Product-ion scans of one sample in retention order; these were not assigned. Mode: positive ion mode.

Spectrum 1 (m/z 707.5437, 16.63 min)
86.0820 <23>
184.0170 <198>
185.1091 <20>
340.3551 <25>
365.2390 <1000>
393.1271 <23>

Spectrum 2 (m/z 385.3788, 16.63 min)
72.8880 <122>
91.0551 <161>
99.1200 <238>
123.0441 <56>
148.9691 <171>
166.9751 <142>
221.1030 <350>
225.0291 <1000>
227.0620 <152>
239.0060 <435>
295.2080 <109>
299.0570 <247>
324.3510 <449>
367.2760 <61>

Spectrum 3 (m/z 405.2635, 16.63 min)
56.9581 <159>
70.9490 <300>
85.1110 <138>
93.1120 <122>
109.1271 <356>
113.0741 <116>
127.0250 <321>
148.9831 <1000>
167.0881 <142>
171.0590 <173>
172.0470 <153>
349.1241 <223>
363.0760 <139>
387.3720 <208>

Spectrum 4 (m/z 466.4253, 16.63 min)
62.0000 <43>
70.9551 <22>
85.0970 <37>
89.0011 <50>
102.1050 <42>
123.1010 <43>
133.0140 <75>
184.0720 <25>
239.2160 <90>
309.3790 <212>
326.3340 <228>
366.3720 <1000>
406.0820 <24>
448.4311 <25>

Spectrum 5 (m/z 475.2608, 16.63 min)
251.0570 <28>
289.0771 <116>
307.1241 <241>
345.2010 <367>
363.1570 <774>
401.2271 <350>
419.2110 <1000>
457.3190 <41>

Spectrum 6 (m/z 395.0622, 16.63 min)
83.0990 <288>
89.0571 <518>
90.0700 <240>
95.0970 <265>
97.0540 <201>
109.0011 <237>
121.0340 <189>
133.0920 <596>
195.0970 <744>
196.1930 <499>
335.2050 <260>
339.1270 <1000>
362.1671 <235>
377.3571 <461>

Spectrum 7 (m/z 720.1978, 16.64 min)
84.1110 <35>
97.1141 <50>
98.0930 <52>
112.1070 <106>
126.0891 <165>
140.1331 <241>
154.1320 <62>
179.1340 <72>
184.0860 <32>
196.2000 <1000>
198.1850 <412>
206.1230 <111>
224.1501 <185>
242.1801 <796>

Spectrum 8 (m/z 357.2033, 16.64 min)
73.0250 <728>
74.0001 <85>
75.0150 <173>
91.0820 <651>
92.0630 <92>
93.0721 <165>
95.0690 <50>
245.1110 <123>
270.9760 <156>
284.9920 <240>
285.8810 <81>
286.2230 <93>
287.0060 <1000>
339.2640 <80>

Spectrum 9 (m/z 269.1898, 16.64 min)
54.9460 <372>
57.0401 <231>
66.9190 <82>
69.0691 <195>
71.0630 <92>
81.0680 <167>
95.0210 <158>
97.0710 <158>
99.0571 <1000>
109.1031 <125>
111.0431 <78>
121.1561 <67>
213.1490 <113>
251.1801 <157>

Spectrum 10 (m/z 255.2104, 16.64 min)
54.9940 <377>
57.0131 <575>
69.0421 <586>
80.9911 <296>
83.0760 <468>
97.1250 <440>
135.0681 <265>
143.0940 <285>
157.0560 <309>
171.0820 <478>
173.0630 <266>
185.1730 <321>
199.1201 <1000>
213.0851 <251>

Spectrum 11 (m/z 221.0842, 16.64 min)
54.9760 <70>
56.9440 <75>
69.0721 <94>
73.0950 <172>
75.0290 <76>
81.0820 <70>
83.0780 <60>
91.0820 <186>
93.0600 <111>
95.0571 <68>
107.0550 <63>
121.1500 <65>
149.0000 <1000>
209.0470 <111>

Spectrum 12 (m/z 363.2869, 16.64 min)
57.0291 <726>
80.9850 <172>
95.1050 <103>
101.0210 <126>
123.1420 <310>
133.0050 <108>
143.0600 <185>
149.0480 <806>
184.1620 <111>
202.1021 <337>
250.9810 <789>
289.0351 <733>
307.1520 <1000>
345.0920 <146>

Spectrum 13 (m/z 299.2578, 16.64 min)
56.9651 <1000>
57.9970 <295>
61.9361 <485>
71.0290 <512>
81.0321 <321>
82.9980 <229>
85.0120 <355>
86.0451 <849>
95.0581 <362>
123.1490 <458>
158.9630 <200>
244.2030 <207>
258.1471 <427>
282.1291 <408>

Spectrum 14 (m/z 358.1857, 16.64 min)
54.9470 <126>
56.9950 <99>
72.9741 <263>
80.9981 <114>
91.0411 <149>
93.0281 <123>
98.9980 <1000>
99.9810 <391>
171.1070 <140>
270.0060 <188>
286.8980 <99>
287.8391 <92>
289.0280 <211>
341.1660 <419>

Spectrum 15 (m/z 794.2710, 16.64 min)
81.0421 <769>
97.1240 <299>
109.1340 <209>
122.9520 <166>
139.9751 <259>
184.0770 <1000>
184.9840 <161>
210.1410 <174>
242.2881 <163>
270.3400 <339>
280.1120 <183>
452.1551 <214>
490.0800 <563>
723.1511 <278>

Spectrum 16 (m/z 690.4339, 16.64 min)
81.0130 <37>
86.0200 <36>
95.0660 <65>
109.0800 <34>
184.0410 <1000>
185.0990 <148>
212.2500 <37>
213.2530 <30>
226.0680 <40>
357.2000 <43>
365.1271 <36>
508.4060 <136>
632.3290 <36>
673.4951 <39>

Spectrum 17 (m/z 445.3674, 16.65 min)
71.0050 <144>
91.0841 <344>
139.0630 <193>
149.0311 <180>
165.1220 <237>
167.0290 <164>
185.1340 <205>
186.1630 <125>
203.1691 <1000>
204.0750 <657>
340.9600 <117>
359.0381 <953>
371.2000 <200>
399.2620 <172>

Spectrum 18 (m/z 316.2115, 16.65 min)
56.9820 <240>
70.9890 <110>
81.0701 <184>
85.0020 <127>
95.0311 <119>
97.1161 <105>
102.1170 <519>
123.0491 <189>
138.9911 <121>
149.0260 <102>
159.0520 <139>
176.0591 <254>
216.1660 <1000>
227.0580 <103>

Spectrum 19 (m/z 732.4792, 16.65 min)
86.0201 <119>
119.1441 <29>
125.1300 <43>
146.9421 <38>
184.0161 <1000>
210.1520 <44>
254.0941 <23>
365.2721 <25>
489.4190 <616>
549.4750 <348>
613.3441 <271>
672.4260 <80>
673.4531 <359>
674.0140 <24>

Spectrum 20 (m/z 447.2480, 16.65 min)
56.9741 <123>
71.0541 <90>
72.9881 <81>
85.1151 <95>
91.0570 <54>
99.0980 <81>
148.9301 <1000>
165.1260 <36>
167.0800 <105>
225.1040 <37>
243.2071 <38>
298.3330 <50>
299.2470 <436>
361.0440 <167>

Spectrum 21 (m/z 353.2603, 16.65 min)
57.0010 <32>
69.0520 <53>
81.0511 <27>
83.0830 <41>
95.1130 <40>
97.1271 <45>
98.9481 <34>
109.1060 <56>
111.0530 <29>
123.0630 <36>
151.1870 <23>
241.1640 <140>
297.1941 <1000>
335.1900 <33>

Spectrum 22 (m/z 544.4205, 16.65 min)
86.0861 <129>
88.9960 <75>
104.1330 <1000>
133.1320 <70>
147.0280 <79>
165.0611 <53>
184.0730 <761>
299.1501 <71>
333.3330 <47>
339.2870 <65>
397.2340 <429>
485.2831 <863>
526.3530 <118>
527.4140 <61>

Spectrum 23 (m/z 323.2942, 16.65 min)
54.9660 <375>
57.0261 <460>
66.9941 <256>
68.9830 <774>
70.9930 <236>
81.0360 <645>
95.1130 <1000>
107.1281 <239>
109.1250 <946>
121.1000 <260>
123.0970 <419>
134.9830 <245>
149.0800 <234>
305.3210 <310>

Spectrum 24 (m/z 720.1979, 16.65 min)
98.0861 <125>
112.1060 <144>
126.1021 <279>
140.0901 <332>
141.0710 <148>
196.1521 <1000>
197.1270 <971>
198.2430 <423>
199.2240 <418>
207.1990 <140>
224.1190 <210>
225.1410 <192>
242.1240 <755>
243.1530 <901>

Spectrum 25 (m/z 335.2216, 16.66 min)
57.0590 <111>
57.9720 <21>
71.0190 <77>
72.0301 <25>
81.0460 <30>
85.1130 <42>
89.0610 <23>
123.0900 <22>
149.0820 <1000>
149.9700 <682>

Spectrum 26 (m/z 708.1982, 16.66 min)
73.9370 <42>
83.0620 <42>
86.0460 <50>
126.0990 <25>
182.1880 <25>
184.1040 <136>
305.3550 <25>
306.1561 <22>
365.3330 <991>
366.2701 <1000>
489.9610 <55>

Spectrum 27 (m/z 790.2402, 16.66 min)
81.0151 <76>
95.0521 <74>
109.1440 <58>
111.1411 <55>
149.0540 <104>
184.1820 <178>
223.1190 <140>
250.2811 <132>
251.2750 <55>
266.1520 <1000>
268.2610 <851>
276.1050 <82>
294.1860 <811>
448.2920 <107>

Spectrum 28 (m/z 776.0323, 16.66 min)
280.2610 <209>
384.6641 <458>
399.7000 <243>
426.9250 <707>
441.7470 <288>
468.7620 <420>
469.1051 <276>
483.8540 <329>
510.9250 <1000>
514.8251 <500>
542.9860 <640>
578.9570 <453>
605.9791 <474>
716.0450 <604>

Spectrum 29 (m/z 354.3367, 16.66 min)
57.0211 <438>
68.9841 <432>
71.0260 <284>
81.0930 <549>
86.0520 <703>
95.0720 <363>
97.1180 <658>
111.1390 <374>
123.1230 <634>
155.1320 <207>
283.2030 <690>
286.1490 <578>
298.1320 <1000>
340.3890 <648>

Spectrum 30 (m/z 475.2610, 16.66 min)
117.0871 <231>
149.0430 <187>
167.0390 <132>
221.0201 <221>
225.0461 <267>
239.0161 <316>
295.1320 <203>
298.9970 <274>
339.3430 <177>
364.1501 <148>
369.1310 <237>
381.3330 <1000>
402.2610 <74>
420.2050 <221>

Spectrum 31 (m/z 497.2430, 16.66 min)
105.1050 <204>
184.1120 <1000>
185.1091 <292>
258.1230 <23>
314.2820 <43>
441.2350 <80>
479.3581 <203>

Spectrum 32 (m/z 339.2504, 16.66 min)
54.9880 <65>
56.9610 <127>
69.0141 <153>
80.9651 <69>
83.0881 <134>
95.0660 <115>
97.0940 <100>
109.0411 <64>
111.1000 <66>
121.1620 <89>
135.1510 <59>
175.1360 <75>
227.2660 <56>
283.1291 <1000>

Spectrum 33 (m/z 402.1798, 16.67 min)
99.0770 <265>
100.0640 <111>
143.1111 <250>
171.0661 <1000>
199.1391 <365>
221.0360 <85>
222.0540 <115>
225.0670 <186>
226.0120 <239>
238.9880 <149>
240.0450 <142>
291.1040 <157>
296.1430 <221>
347.2061 <412>

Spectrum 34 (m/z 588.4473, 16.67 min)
88.9840 <516>
133.0690 <1000>
207.1851 <293>
213.0501 <716>
229.1301 <258>
325.1591 <252>
333.3391 <264>
397.2951 <616>
403.1600 <213>
425.3650 <206>
441.3310 <977>
445.3490 <288>
553.2550 <336>
571.4291 <215>

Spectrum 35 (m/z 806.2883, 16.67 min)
121.1220 <49>
175.0080 <39>
184.0590 <999>
208.0880 <35>
240.1420 <41>
247.2141 <49>
366.1240 <39>
464.1220 <62>
508.2420 <43>
521.0730 <41>
601.6960 <42>
746.3641 <42>
788.2651 <1000>
788.8311 <163>

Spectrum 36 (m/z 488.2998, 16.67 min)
61.9850 <75>
74.0741 <47>
88.0640 <40>
119.0331 <84>
137.0490 <43>
144.9481 <34>
152.8470 <82>
185.0031 <42>
203.0560 <253>
270.2300 <43>
316.3030 <66>
346.1691 <125>
347.3491 <1000>
470.3540 <52>

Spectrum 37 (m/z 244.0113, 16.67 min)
54.9401 <692>
56.9360 <53>
72.9990 <234>
83.0960 <1000>
84.9530 <84>
111.9270 <45>
114.0421 <39>
129.9690 <49>
159.9610 <225>
187.9770 <78>
215.8090 <44>
216.1790 <60>
225.9420 <47>
226.2500 <45>

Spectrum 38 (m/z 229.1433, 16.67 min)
54.9260 <113>
57.0171 <61>
69.0161 <202>
83.0101 <55>
88.0820 <93>
97.0671 <43>
100.0630 <1000>
105.1200 <44>
108.0320 <83>
109.1100 <56>
114.1060 <141>
115.1350 <68>
150.9581 <79>
173.2110 <73>

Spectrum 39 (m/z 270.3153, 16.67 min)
42.9071 <83>
54.9470 <21>
57.0471 <1000>
70.9980 <546>
85.1121 <324>
99.0390 <37>
158.1220 <24>
270.3130 <834>

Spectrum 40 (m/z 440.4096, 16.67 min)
61.9971 <47>
85.0260 <23>
123.0910 <27>
266.2320 <31>
268.3240 <30>
283.2891 <200>
286.3141 <23>
300.3170 <142>
339.1450 <24>
340.3430 <760>
380.2220 <40>
384.4650 <25>
422.3560 <37>
440.4141 <1000>

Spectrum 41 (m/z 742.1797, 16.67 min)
184.0960 <350>
340.1901 <299>
341.1190 <563>
495.9191 <316>
510.7150 <1000>
525.1021 <235>
537.8630 <474>
599.0441 <251>
616.9631 <345>
619.7341 <409>
620.1421 <305>
641.0021 <424>
701.1530 <252>
707.5210 <259>

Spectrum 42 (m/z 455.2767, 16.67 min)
56.9311 <283>
71.0291 <336>
85.0310 <382>
95.0631 <384>
97.0710 <373>
109.0610 <279>
111.0920 <372>
231.0810 <1000>
314.2991 <419>
315.1100 <749>
327.3701 <445>
387.3061 <527>
395.2851 <283>
437.3170 <446>

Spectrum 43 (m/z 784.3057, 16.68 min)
81.0801 <101>
83.0320 <55>
85.0890 <42>
97.0660 <61>
109.1120 <56>
123.1060 <70>
155.0820 <56>
184.0211 <261>
249.1030 <38>
263.3090 <49>
267.2931 <121>
292.1711 <55>
306.1650 <59>
310.3061 <1000>

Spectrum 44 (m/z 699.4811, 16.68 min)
149.0440 <176>
166.9730 <95>
184.1140 <238>
221.0620 <225>
221.9710 <125>
225.1051 <329>
239.1270 <369>
240.0450 <139>
296.0360 <105>
299.0540 <174>
300.1070 <146>
357.2440 <648>
365.2220 <1000>
369.1451 <115>

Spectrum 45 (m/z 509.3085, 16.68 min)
86.0800 <65>
104.1220 <1000>
105.0971 <112>
106.1131 <28>
184.0871 <969>
258.0870 <24>
327.3680 <32>
492.4420 <172>

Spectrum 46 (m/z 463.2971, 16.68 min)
72.9610 <94>
91.0360 <89>
149.0830 <107>
333.1640 <233>
351.0450 <317>
351.3800 <273>
358.8350 <118>
359.2690 <152>
359.9441 <618>
389.2361 <1000>
407.2890 <811>
428.3080 <104>
430.1391 <317>
445.3460 <418>

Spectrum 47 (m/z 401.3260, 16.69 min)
69.0270 <164>
81.0571 <253>
83.0200 <281>
95.1040 <255>
97.0590 <208>
101.0850 <151>
109.0960 <172>
121.1291 <200>
135.0600 <219>
149.1221 <160>
247.2870 <639>
265.2570 <1000>
323.2910 <493>
345.1391 <154>

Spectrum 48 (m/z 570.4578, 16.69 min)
68.9670 <171>
71.0060 <263>
83.0590 <179>
85.0490 <182>
89.0891 <1000>
95.1131 <291>
111.1140 <161>
133.0650 <986>
177.0260 <366>
183.9960 <590>
310.2990 <629>
371.3170 <484>
499.4480 <174>
511.2540 <224>

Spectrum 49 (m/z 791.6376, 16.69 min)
183.9970 <140>
219.0971 <39>
224.0881 <26>
276.2121 <25>
278.3230 <36>
319.0770 <25>
327.2010 <39>
337.3460 <28>
365.1440 <36>
387.1451 <33>
401.2440 <26>
428.1410 <23>
449.4180 <1000>
465.8430 <23>

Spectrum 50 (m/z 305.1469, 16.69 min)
69.0550 <196>
81.0281 <308>
95.1040 <407>
109.1070 <324>
121.1200 <195>
123.0550 <228>
135.1200 <330>
149.1431 <272>
161.0930 <157>
163.0330 <143>
177.1050 <143>
245.2950 <143>
259.2000 <1000>
287.0920 <231>

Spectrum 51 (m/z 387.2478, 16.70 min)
105.0301 <189>
327.2111 <1000>

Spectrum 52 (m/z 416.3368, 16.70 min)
56.9710 <25>
71.0720 <21>
73.9950 <1000>
119.0851 <849>
120.0520 <504>
133.0961 <22>
135.0361 <26>
202.0300 <27>
265.3260 <59>
283.1570 <31>
310.3310 <55>
339.1131 <40>
345.8620 <22>
398.3740 <22>

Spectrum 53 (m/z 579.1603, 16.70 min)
123.0590 <29>
195.1391 <100>
411.1461 <1000>

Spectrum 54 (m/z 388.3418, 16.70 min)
57.0211 <31>
70.9951 <24>
101.0700 <42>
105.0500 <207>
111.0960 <88>
129.0491 <130>
147.1021 <73>
202.0310 <36>
282.3260 <148>
284.7080 <25>
327.0530 <63>
327.3941 <50>
328.2860 <1000>

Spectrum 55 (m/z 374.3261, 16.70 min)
57.0010 <351>
72.9650 <469>
85.0520 <516>
91.0180 <856>
91.9930 <337>
123.1620 <583>
202.0860 <333>
213.1800 <423>
265.2250 <827>
285.0120 <464>
286.0440 <789>
287.0810 <337>
356.0820 <1000>
357.9430 <692>

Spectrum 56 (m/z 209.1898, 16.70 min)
54.9931 <909>
56.0030 <347>
57.0131 <710>
57.9550 <375>
69.0010 <1000>
70.0871 <595>
81.0850 <398>
83.0171 <494>
84.0370 <365>
95.0920 <559>
122.1390 <405>
136.0870 <374>
192.1040 <377>
194.0621 <518>

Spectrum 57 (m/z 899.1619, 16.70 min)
356.7201 <1000>
426.8470 <189>
440.9030 <157>
520.8301 <186>
535.0520 <164>
598.9431 <350>
617.0460 <466>
619.0090 <366>
641.0390 <285>
645.0220 <209>
659.0621 <390>
663.1370 <253>
683.2271 <236>
701.2390 <202>

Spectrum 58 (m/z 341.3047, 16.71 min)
57.0020 <918>
69.0130 <753>
71.0220 <651>
81.0530 <628>
83.0341 <786>
84.9960 <511>
95.0220 <1000>
97.1220 <932>
99.0311 <535>
121.0100 <851>
135.1250 <546>
136.0780 <573>
248.2460 <888>
266.2760 <804>

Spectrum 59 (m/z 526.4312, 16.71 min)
85.0391 <91>
89.0260 <864>
100.0890 <144>
102.0991 <103>
104.1080 <401>
123.1271 <102>
133.1120 <1000>
177.1470 <304>
184.0800 <249>
185.0381 <137>
239.0251 <136>
327.1740 <676>
334.7591 <98>
473.4180 <235>

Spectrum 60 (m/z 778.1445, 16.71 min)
69.0171 <161>
88.0940 <52>
95.0620 <52>
98.0130 <132>
109.1060 <121>
112.0670 <131>
142.0791 <316>
154.0630 <949>
156.0600 <132>
182.1700 <542>
184.0830 <80>
200.1250 <1000>
264.2841 <88>
512.8760 <51>

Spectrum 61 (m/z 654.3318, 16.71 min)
123.0871 <48>
184.1171 <75>
201.1131 <56>
321.2831 <43>
339.1971 <158>
365.2830 <41>
414.2990 <891>
470.2350 <35>
525.3220 <64>
526.2211 <177>
581.2321 <117>
582.2711 <1000>
599.2980 <35>
638.2880 <799>

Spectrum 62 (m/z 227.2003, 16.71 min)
54.9230 <1000>
55.9841 <499>
56.9720 <496>
67.0210 <255>
68.9940 <447>
69.8841 <217>
81.0311 <215>
82.9810 <510>
84.0270 <407>
95.0090 <466>
97.0480 <323>
98.1280 <214>
109.1410 <195>
136.0900 <219>

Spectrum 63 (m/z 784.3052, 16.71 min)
81.0810 <57>
83.0720 <79>
95.0141 <150>
109.1460 <74>
111.1060 <78>
184.1060 <601>
185.1041 <99>
268.3070 <118>
306.1310 <65>
307.2100 <62>
310.3020 <444>
311.3271 <1000>
421.3641 <55>
443.3940 <58>

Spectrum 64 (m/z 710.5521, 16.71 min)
74.0020 <39>
184.0290 <444>
305.3161 <39>
306.3140 <61>
365.2370 <642>
366.2520 <957>
367.2201 <1000>
367.7290 <51>
368.2880 <477>
527.3690 <39>
621.3260 <35>
621.6950 <44>
639.4620 <35>
669.5060 <59>

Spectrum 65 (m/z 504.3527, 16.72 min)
60.0380 <38>
86.0520 <250>
104.0831 <1000>
125.0470 <61>
133.1390 <34>
145.0290 <27>
159.0330 <38>
181.0590 <200>
184.0401 <326>
240.0930 <267>
365.3560 <207>
383.2970 <43>
446.5130 <24>
488.2730 <23>

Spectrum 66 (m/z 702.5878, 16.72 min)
70.9631 <33>
89.0731 <108>
123.1310 <31>
133.1080 <93>
184.0980 <1000>
185.0260 <139>
196.1900 <30>
227.1051 <30>
247.1940 <53>
265.2710 <139>
270.3221 <87>
283.2661 <315>
359.1730 <32>
503.2480 <34>

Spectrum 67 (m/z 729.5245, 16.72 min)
104.9891 <57>
183.9810 <138>
185.0581 <37>
202.0861 <21>
284.8300 <26>
327.2390 <365>
328.1981 <395>
329.2080 <230>
387.2371 <614>
387.8040 <24>
388.3190 <1000>
389.2931 <586>
713.3961 <28>

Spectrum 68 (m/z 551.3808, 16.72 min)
86.0841 <88>
104.0411 <619>
146.9581 <67>
149.0750 <74>
184.1201 <67>
221.1240 <148>
225.1360 <110>
225.9890 <82>
239.0840 <235>
240.1080 <169>
298.9661 <99>
300.0450 <75>
370.0771 <91>
492.3250 <1000>

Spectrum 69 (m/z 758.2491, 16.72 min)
95.0710 <86>
149.0511 <103>
166.9061 <83>
184.0750 <1000>
221.1030 <99>
239.0811 <75>
262.2000 <170>
280.2640 <423>
299.0140 <501>
344.9380 <82>
355.0450 <158>
358.9471 <306>
415.0650 <140>
429.0450 <138>

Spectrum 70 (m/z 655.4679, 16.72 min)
175.1161 <30>
184.0250 <122>
201.1921 <23>
313.1550 <36>
339.3510 <31>
365.3080 <104>
414.2801 <340>
525.0670 <34>
526.0850 <172>
581.2350 <177>
581.6480 <75>
582.2750 <1000>
637.4410 <38>
638.4150 <606>

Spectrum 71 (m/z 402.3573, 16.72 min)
59.9291 <176>
91.0551 <80>
99.0650 <1000>
149.0310 <138>
167.0121 <137>
221.0791 <331>
225.0500 <665>
227.0060 <112>
239.0800 <358>
248.2590 <64>
266.2361 <98>
295.1170 <353>
299.0140 <187>
313.1130 <130>

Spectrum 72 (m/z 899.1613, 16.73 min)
354.6640 <492>
355.8151 <853>
397.8560 <352>
439.9050 <358>
520.1160 <308>
533.9540 <345>
561.9230 <317>
579.9490 <317>
598.0110 <1000>
599.9470 <415>
639.9941 <473>
644.0640 <385>
658.1331 <364>
700.0610 <359>

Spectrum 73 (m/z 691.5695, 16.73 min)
94.9921 <29>
109.0870 <25>
184.0981 <416>
185.0010 <93>
289.2590 <672>
305.0131 <24>
307.1060 <22>
328.2000 <33>
347.0131 <22>
349.2590 <1000>
365.2661 <138>
391.2460 <22>
618.9860 <33>
631.4210 <35>

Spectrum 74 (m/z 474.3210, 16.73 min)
56.9210 <219>
90.0630 <469>
95.0620 <281>
118.9771 <278>
123.1480 <367>
132.1260 <618>
159.0201 <1000>
197.1980 <442>
265.2170 <404>
299.1690 <267>
327.1770 <286>
337.2910 <726>
397.2921 <596>
456.2631 <199>

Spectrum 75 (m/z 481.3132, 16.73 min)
89.0061 <57>
104.0670 <1000>
124.9870 <25>
133.1100 <60>
177.0390 <24>
184.0161 <141>
283.1830 <65>
421.3900 <23>
422.2950 <171>

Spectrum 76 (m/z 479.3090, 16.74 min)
59.9510 <45>
82.9860 <52>
85.0210 <63>
86.0881 <217>
87.0371 <48>
104.0340 <1000>
123.0220 <45>
125.0301 <62>
181.0250 <162>
184.1281 <329>
240.0280 <344>
308.2841 <51>
339.2701 <634>
462.3481 <45>

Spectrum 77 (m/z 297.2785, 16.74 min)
54.9321 <336>
56.9730 <560>
69.0050 <453>
70.9820 <272>
83.0161 <384>
91.0370 <287>
95.0680 <319>
109.0871 <285>
133.0530 <266>
225.0811 <269>
227.0201 <1000>
241.2070 <291>
280.9951 <417>
283.0150 <470>

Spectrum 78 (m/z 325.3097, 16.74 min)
54.8940 <200>
57.0031 <377>
66.9830 <234>
68.9891 <603>
81.0591 <770>
95.1161 <1000>
97.0561 <374>
109.0770 <754>
111.1431 <235>
123.1380 <396>
137.0910 <309>
269.1080 <255>
289.1810 <274>
307.2870 <931>

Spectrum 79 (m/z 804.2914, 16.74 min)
81.0431 <122>
83.0640 <72>
95.0890 <175>
98.0360 <46>
109.1191 <142>
123.0480 <89>
182.1930 <39>
184.0100 <124>
264.1610 <75>
280.2401 <70>
282.1230 <44>
290.1841 <365>
308.3231 <1000>
621.4661 <57>

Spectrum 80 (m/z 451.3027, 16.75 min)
56.9450 <34>
70.9911 <43>
84.9890 <42>
95.1111 <35>
123.0981 <44>
141.1071 <340>
142.1470 <207>
149.0191 <76>
153.0271 <95>
299.2861 <51>
415.3780 <53>
415.9900 <33>
433.2711 <84>
451.2981 <1000>

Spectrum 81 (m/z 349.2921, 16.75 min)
56.9520 <44>
66.9400 <37>
68.9300 <32>
81.1071 <61>
95.1131 <45>
109.1290 <53>
121.0970 <44>
147.1200 <118>
149.0790 <93>
180.9380 <72>
229.0370 <56>
288.8980 <40>
289.2810 <1000>
331.3320 <76>

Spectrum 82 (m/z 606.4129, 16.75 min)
149.1540 <48>
166.9690 <31>
184.0401 <1000>
185.0560 <196>
221.0660 <85>
225.0851 <95>
226.7840 <36>
239.0600 <145>
295.0520 <29>
299.2590 <56>
415.3391 <29>
535.8060 <27>
571.3570 <71>
589.5500 <59>

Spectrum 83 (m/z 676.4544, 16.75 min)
86.0901 <35>
184.1210 <1000>
185.0630 <210>
186.0401 <92>

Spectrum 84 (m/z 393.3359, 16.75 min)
57.0190 <113>
80.9670 <185>
83.0110 <151>
95.0290 <170>
123.1370 <224>
137.1591 <112>
149.0730 <194>
149.8571 <127>
281.0041 <149>
319.2380 <122>
333.2170 <123>
337.1371 <1000>
365.2450 <125>
375.3390 <241>

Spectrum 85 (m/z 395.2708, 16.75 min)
57.0331 <72>
69.0101 <69>
80.9930 <47>
83.0680 <61>
95.1170 <63>
109.0321 <73>
123.1620 <36>
125.0941 <39>
132.9751 <43>
227.0440 <40>
283.2200 <230>
335.3070 <40>
339.2151 <1000>
377.3340 <110>

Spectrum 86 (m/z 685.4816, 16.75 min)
86.0780 <22>
184.0220 <1000>
202.0930 <21>
355.1490 <26>
355.9790 <34>
359.0670 <40>
360.0300 <30>
430.1040 <27>
570.6780 <180>
685.4760 <150>

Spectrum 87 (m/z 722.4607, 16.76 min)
84.0800 <23>
102.0841 <204>
184.1111 <520>
185.0801 <63>
202.0510 <59>
283.3000 <87>
302.1790 <147>
340.3701 <1000>
365.1560 <34>
366.3030 <65>
422.4290 <26>
540.4230 <56>
583.4741 <42>
623.5330 <168>

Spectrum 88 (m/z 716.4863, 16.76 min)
184.1010 <1000>
185.0121 <157>
365.3121 <25>

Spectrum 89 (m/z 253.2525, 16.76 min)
54.9241 <312>
57.0041 <1000>
66.9820 <364>
69.0011 <468>
71.0900 <843>
81.0610 <711>
85.0140 <266>
97.0400 <383>
98.9380 <469>
109.1090 <598>
123.0340 <402>
141.0320 <413>
179.1051 <188>
197.1910 <619>

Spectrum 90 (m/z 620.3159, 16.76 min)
81.0301 <34>
83.0430 <39>
86.0850 <28>
95.1050 <66>
97.0201 <32>
104.1171 <47>
109.1050 <24>
121.0850 <28>
123.1190 <30>
184.0511 <1000>
185.1261 <43>
310.2780 <341>
479.2550 <39>
602.4220 <64>

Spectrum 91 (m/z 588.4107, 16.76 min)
95.0970 <274>
133.0731 <202>
175.0671 <170>
185.0610 <315>
211.1940 <146>
213.1400 <1000>
325.1551 <215>
343.1470 <696>
397.3160 <494>
413.2661 <446>
425.3360 <927>
441.3980 <646>
493.3540 <448>
553.3441 <307>

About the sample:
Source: Homo sapiens
Mass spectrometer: Orbitrap Eclipse
Run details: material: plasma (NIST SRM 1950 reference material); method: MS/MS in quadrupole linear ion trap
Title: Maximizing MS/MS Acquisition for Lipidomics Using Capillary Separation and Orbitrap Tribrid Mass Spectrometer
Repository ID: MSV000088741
